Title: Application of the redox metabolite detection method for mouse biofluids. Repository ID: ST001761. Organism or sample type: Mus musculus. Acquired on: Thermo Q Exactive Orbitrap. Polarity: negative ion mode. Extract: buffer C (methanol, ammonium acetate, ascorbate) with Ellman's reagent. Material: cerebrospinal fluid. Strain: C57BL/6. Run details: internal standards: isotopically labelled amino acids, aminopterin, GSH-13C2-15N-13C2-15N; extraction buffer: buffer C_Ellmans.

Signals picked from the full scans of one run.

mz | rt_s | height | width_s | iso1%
260.993 | 515 | 2.6e5 | 4 | 14
416.947 | 515 | 2.0e5 | 4 | 14
229.987 | 515 | 1.8e5 | 4 | 16
364.991 | 515 | 1.8e5 | 3 | -
276.987 | 515 | 1.4e5 | 4 | -
350.975 | 515 | 1.2e5 | 4 | -
321.985 | 515 | 1.2e5 | 4 | -
332.062 | 515 | 1.1e5 | 5 | -
277.995 | 515 | 6.1e4 | 5 | -
790.942 | 515 | 1.1e6 | 5 | -
792.939 | 515 | 2.3e5 | 5 | -
255.992 | 515 | 1.4e5 | 12 | -
98.025 | 515 | 6.8e4 | 41 | -
302.052 | 515 | 6.2e4 | 3 | -
380.048 | 516 | 9.5e4 | 20 | -
347.026 | 516 | 9.4e4 | 26 | -
212.002 | 516 | 7.7e4 | 26 | -
168.082 | 518 | 1.5e5 | 156 | -
127.999 | 518 | 1.4e5 | 69 | -
128.997 | 518 | 7.5e4 | 78 | -
343.029 | 518 | 7.3e4 | 36 | -
99.009 | 519 | 5.7e5 | 6 | -
217.030 | 519 | 9.9e4 | 20 | -
308.099 | 521 | 4.9e5 | 15 | 12
113.024 | 521 | 3.5e5 | 12 | -
215.033 | 521 | 2.9e5 | 20 | -
401.058 | 521 | 1.6e5 | 15 | -
397.080 | 521 | 9.2e4 | 12 | -
365.054 | 522 | 2.2e5 | 13 | 28
135.971 | 522 | 1.1e6 | 50 | -
276.987 | 522 | 9.0e5 | 3 | -
89.024 | 522 | 8.6e5 | 31 | -
101.024 | 522 | 8.3e5 | 9 | -
321.985 | 522 | 7.0e5 | 3 | 18
350.976 | 522 | 7.0e5 | 3 | -
110.991 | 522 | 6.5e5 | 6 | -
362.993 | 522 | 6.0e5 | 3 | -
275.013 | 522 | 5.8e5 | 3 | -
586.993 | 522 | 5.6e5 | 3 | 27
178.992 | 522 | 4.5e5 | 6 | -
277.996 | 522 | 4.3e5 | 3 | -
416.947 | 522 | 4.3e5 | 3 | 23
303.975 | 522 | 3.9e5 | 3 | -
332.063 | 522 | 3.7e5 | 3 | 13
364.991 | 522 | 3.3e5 | 3 | -
391.033 | 522 | 2.9e5 | 3 | -
275.979 | 522 | 2.9e5 | 3 | -
148.994 | 522 | 2.7e5 | 6 | -
365.993 | 522 | 2.7e5 | 3 | -
365.975 | 522 | 2.3e5 | 3 | -
398.957 | 522 | 2.2e5 | 3 | -
261.980 | 522 | 2.2e5 | 3 | -
277.944 | 522 | 2.1e5 | 3 | -
408.059 | 522 | 2.1e5 | 3 | -
302.052 | 522 | 2.0e5 | 3 | -
409.043 | 522 | 2.0e5 | 3 | -
219.572 | 522 | 1.5e5 | 12 | -
410.960 | 522 | 1.5e5 | 3 | -
196.984 | 522 | 1.5e5 | 154 | -
107.991 | 522 | 1.4e5 | 6 | -
335.043 | 522 | 1.3e5 | 3 | -
363.038 | 522 | 1.3e5 | 3 | -
381.970 | 522 | 1.3e5 | 3 | -
193.008 | 522 | 1.2e5 | 6 | -
381.049 | 522 | 1.2e5 | 4 | -
343.967 | 522 | 1.1e5 | 3 | -
584.977 | 522 | 1.0e5 | 3 | -
390.049 | 522 | 1.0e5 | 6 | -
185.969 | 522 | 9.5e4 | 6 | -
422.996 | 522 | 9.0e4 | 3 | -
390.037 | 522 | 9.0e4 | 3 | -
283.030 | 522 | 8.8e4 | 17 | -
92.022 | 522 | 8.4e4 | 54 | -
362.054 | 522 | 8.3e4 | 4 | -
213.002 | 522 | 8.2e4 | 30 | -
461.131 | 522 | 8.0e4 | 11 | -
460.902 | 522 | 7.7e4 | 5 | -
155.108 | 522 | 7.6e4 | 17 | -
200.174 | 522 | 7.6e4 | 26 | -
199.991 | 522 | 7.4e4 | 39 | -
124.994 | 522 | 6.9e4 | 5 | -
123.061 | 522 | 6.9e4 | 15 | -
304.068 | 522 | 6.7e4 | 4 | -
249.025 | 522 | 6.5e4 | 27 | -
171.066 | 522 | 6.0e4 | 72 | -
408.048 | 522 | 6.0e4 | 5 | -
383.986 | 524 | 1.0e6 | 16 | 17
383.047 | 524 | 4.5e5 | 21 | 13
353.090 | 524 | 3.4e5 | 9 | -
379.069 | 524 | 3.3e5 | 15 | -
195.051 | 524 | 2.7e5 | 14 | -
378.073 | 524 | 1.0e5 | 15 | -
367.105 | 524 | 1.0e5 | 13 | 15
357.068 | 524 | 9.4e4 | 11 | -
205.160 | 524 | 8.6e4 | 84 | -
339.074 | 524 | 8.4e4 | 10 | -
352.094 | 524 | 7.1e4 | 9 | -
269.014 | 524 | 5.8e4 | 11 | -
219.070 | 525 | 6.3e5 | 14 | -
71.014 | 525 | 3.6e5 | 20 | -
